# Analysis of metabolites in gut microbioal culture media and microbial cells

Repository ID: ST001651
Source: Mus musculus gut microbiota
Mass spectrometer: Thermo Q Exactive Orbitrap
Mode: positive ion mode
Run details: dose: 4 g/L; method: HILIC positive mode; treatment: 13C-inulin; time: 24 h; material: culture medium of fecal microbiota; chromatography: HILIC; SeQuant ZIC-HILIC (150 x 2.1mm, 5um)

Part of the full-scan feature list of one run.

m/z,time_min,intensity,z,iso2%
133.0831,12.36,9.3e5,-,-
74.0518,12.46,1.5e6,-,-
102.1281,12.46,1.4e6,-,-
133.1643,12.46,9.9e5,-,-
131.1121,12.48,1.9e6,-,-
116.0948,12.50,1.8e6,-,-
76.0764,12.53,7.7e6,-,-
133.1342,12.53,1.3e6,-,-
90.0555,12.55,2.7e6,-,-
156.0768,12.55,1.2e6,-,-
131.1111,12.55,1.2e6,-,-
135.1289,12.57,2.3e6,-,-
134.1216,12.60,6.2e6,-,-
133.0826,12.60,2.5e6,-,-
76.0949,12.60,1.3e6,-,-
138.1351,12.62,1.1e6,-,-
116.0929,12.62,9.8e5,-,-
116.0646,12.62,8.3e5,-,-
114.0874,12.62,8.1e5,-,-
74.0519,12.65,2.3e6,-,-
159.1401,12.65,1.4e6,-,-
101.0795,12.65,8.8e5,-,-
119.1084,12.67,6.7e6,-,-
543.1354,12.67,9.5e5,-,-
241.0307,12.69,3.5e6,-,-
521.1540,12.72,6.3e6,1,-
72.0451,12.72,8.6e5,-,-
653.2707,12.74,2.3e6,1,-
133.1158,12.74,2.0e6,-,-
133.1397,12.74,8.0e5,-,-
133.1118,12.74,7.7e5,-,-
118.0864,12.76,7.9e6,-,-
133.1651,12.76,3.0e6,-,-
131.1231,12.76,3.0e6,-,-
133.0823,12.76,2.2e6,-,-
116.1025,12.76,2.1e6,-,-
102.0827,12.76,1.9e6,-,-
117.0953,12.76,1.5e6,-,-
131.1581,12.76,1.2e6,-,-
651.2630,12.76,1.1e6,1,-
133.1056,12.76,9.2e5,-,-
116.1314,12.76,8.9e5,-,-
313.0153,12.79,4.0e6,-,-
133.1080,12.81,8.9e5,-,-
137.1323,12.81,8.2e5,-,-
183.1127,12.81,8.0e5,-,-
116.0949,12.84,2.1e6,-,-
134.1177,12.84,1.9e6,-,-
146.0270,12.93,8.2e5,-,-
609.2534,12.95,1.3e6,1,-
566.2115,12.95,8.2e5,1,-
102.1281,13.00,1.5e6,-,-
353.1304,13.05,1.5e6,1,24
347.1489,13.05,1.1e6,-,-
129.1023,13.10,2.0e6,-,-
122.0966,13.15,1.0e6,1,-
537.1488,13.15,1.0e6,1,-
148.1435,13.15,8.8e5,1,-
300.1946,13.17,1.2e6,-,-
379.1209,13.17,8.4e5,1,-
129.1024,13.22,3.0e6,1,-
100.0761,13.24,7.2e6,-,-
89.1079,13.26,4.1e6,-,-
215.0926,13.26,3.8e6,1,-
161.1072,13.36,1.5e6,-,-
171.1127,13.38,1.2e6,-,-
89.1079,13.43,4.6e6,1,-
161.1072,13.43,1.8e6,-,-
309.0204,13.50,4.0e6,1,8
137.6099,13.53,7.8e5,-,-
450.1169,13.58,1.9e6,1,4
183.1708,13.69,2.1e6,-,-
100.1125,13.69,1.1e6,-,-
129.1387,13.69,9.0e5,1,-
100.0761,13.72,6.7e6,-,-
116.0983,13.72,4.7e6,-,-
138.0913,13.72,2.2e6,-,-
213.1231,13.81,2.9e6,1,-
327.9972,13.81,2.2e6,1,13
95.0811,13.81,1.1e6,-,-
116.0983,13.89,6.5e6,-,-
99.0921,13.89,1.4e6,-,-
137.1380,13.91,2.4e6,-,-
183.1127,13.91,1.4e6,1,-
116.0983,13.96,5.8e6,-,-
411.2264,13.96,1.0e6,1,-
222.1210,13.98,7.6e5,1,-
86.0970,14.00,7.4e6,1,-
114.0916,14.00,2.3e6,-,-
255.1640,14.00,1.6e6,1,-
100.0761,14.03,7.2e6,-,-
117.1025,14.08,3.8e6,1,-
241.0308,14.08,2.9e6,1,8
186.1236,14.08,1.2e6,-,-
147.1127,14.12,3.5e6,1,-
116.0983,14.15,3.7e6,-,-
208.1646,14.15,3.1e6,1,7
212.1780,14.15,1.2e6,-,-
207.1612,14.15,1.2e6,-,-
129.1023,14.15,1.2e6,1,10
213.1813,14.15,1.1e6,1,-
132.1020,14.17,3.3e6,-,-
130.0864,14.17,2.1e6,1,-
118.1228,14.17,7.7e5,-,-
146.1651,14.20,4.7e6,-,-
102.1281,14.20,1.6e6,-,-
75.1005,14.20,8.9e5,-,-
74.0883,14.22,1.0e6,1,-
100.0761,14.27,6.5e6,-,-
76.0949,14.34,5.6e6,-,-
74.0883,14.34,1.8e6,1,-
138.0913,14.36,2.3e6,-,-
238.1183,14.36,1.1e6,1,-
89.1079,14.39,4.8e6,-,-
75.0915,14.39,2.8e6,-,-
76.0949,14.41,5.9e6,-,-
73.0849,14.46,2.0e6,-,-
74.0883,14.48,1.9e6,-,-
75.1005,14.48,8.2e5,-,-
138.0913,14.51,2.1e6,-,-
298.1868,14.51,1.0e6,1,-
100.0761,14.53,6.0e6,-,-
76.0949,14.53,5.2e6,-,-
401.1183,14.63,8.4e5,1,-
205.0674,14.65,1.3e6,-,-
265.0307,14.67,3.1e6,1,10
149.0049,14.67,9.7e5,-,-
193.0099,14.67,8.0e5,-,-
215.6546,14.70,7.8e5,2,-
138.0913,14.72,2.1e6,-,-
70.0659,14.75,1.7e6,-,-
249.1573,14.77,1.3e6,2,-
85.0766,14.79,1.4e6,-,-
198.1897,14.79,1.2e6,-,-
121.0875,14.82,5.4e6,-,-
119.0808,14.82,1.7e6,-,-
379.1308,14.82,8.2e5,1,-
120.1035,14.84,1.6e6,-,-
64.0676,14.84,1.5e6,-,-
137.1104,14.84,1.2e6,-,-
265.1865,14.84,1.1e6,1,-
344.1843,14.86,2.3e6,1,5
259.1211,14.86,1.9e6,1,-
138.1138,14.89,7.2e6,-,-
121.0875,14.89,7.1e6,-,-
70.0659,14.89,6.1e6,1,-
134.1005,14.89,5.2e6,-,-
136.1071,14.89,2.3e6,-,-
119.0808,14.89,2.3e6,-,-
120.0842,14.89,1.3e6,-,-
114.0552,14.91,4.3e6,1,4
163.1076,14.91,9.1e5,-,-
155.0789,14.94,1.6e6,-,-
243.1336,14.94,8.0e5,1,-
90.0918,14.96,1.1e6,-,-
100.0761,14.98,7.0e6,-,-
120.1035,14.98,1.1e6,-,-
252.4849,14.98,9.1e5,-,-
143.1052,14.98,8.1e5,-,-
89.1078,15.01,5.4e6,-,-
138.0913,15.01,2.3e6,-,-
441.2370,15.01,1.1e6,-,-
241.0307,15.06,1.0e6,-,-
102.1281,15.18,1.8e6,-,-
133.5842,15.25,4.4e6,-,-
125.0711,15.25,9.1e5,-,-
246.1809,15.27,3.1e6,1,-
138.0913,15.27,2.4e6,-,-
169.0970,15.27,2.1e6,1,-
113.1076,15.29,1.2e6,-,-
397.2108,15.29,1.2e6,1,-
100.0761,15.32,7.0e6,-,-
161.1283,15.32,6.6e6,1,-
130.0863,15.32,2.8e6,-,-
144.1018,15.32,8.0e5,1,-
118.1228,15.32,8.0e5,-,-
86.0970,15.34,1.0e6,-,-
102.1281,15.44,1.7e6,-,-
167.0814,15.44,1.4e6,-,-
138.0913,15.46,2.2e6,-,-
331.2007,15.51,1.0e6,-,-
102.1281,15.58,1.8e6,-,-
207.1126,15.58,1.1e6,1,-
100.0761,15.60,6.5e6,-,-
196.1579,15.60,2.6e6,-,-
86.0970,15.60,8.9e5,-,-
188.1392,15.68,1.0e6,1,37
189.1344,15.70,4.8e6,1,-
133.1246,15.70,1.8e6,-,-
116.0708,15.70,1.0e6,-,-
100.0761,15.77,6.3e6,-,-
454.2321,15.77,9.3e5,-,-
265.1266,15.84,2.4e6,1,-
485.2821,15.87,2.3e6,1,-
175.1440,15.87,1.6e6,1,7
427.2212,15.87,1.0e6,1,-
238.1158,15.87,9.0e5,-,-
138.0912,16.01,2.0e6,-,-
199.1075,16.03,2.6e6,-,-
118.1228,16.08,8.3e5,-,-
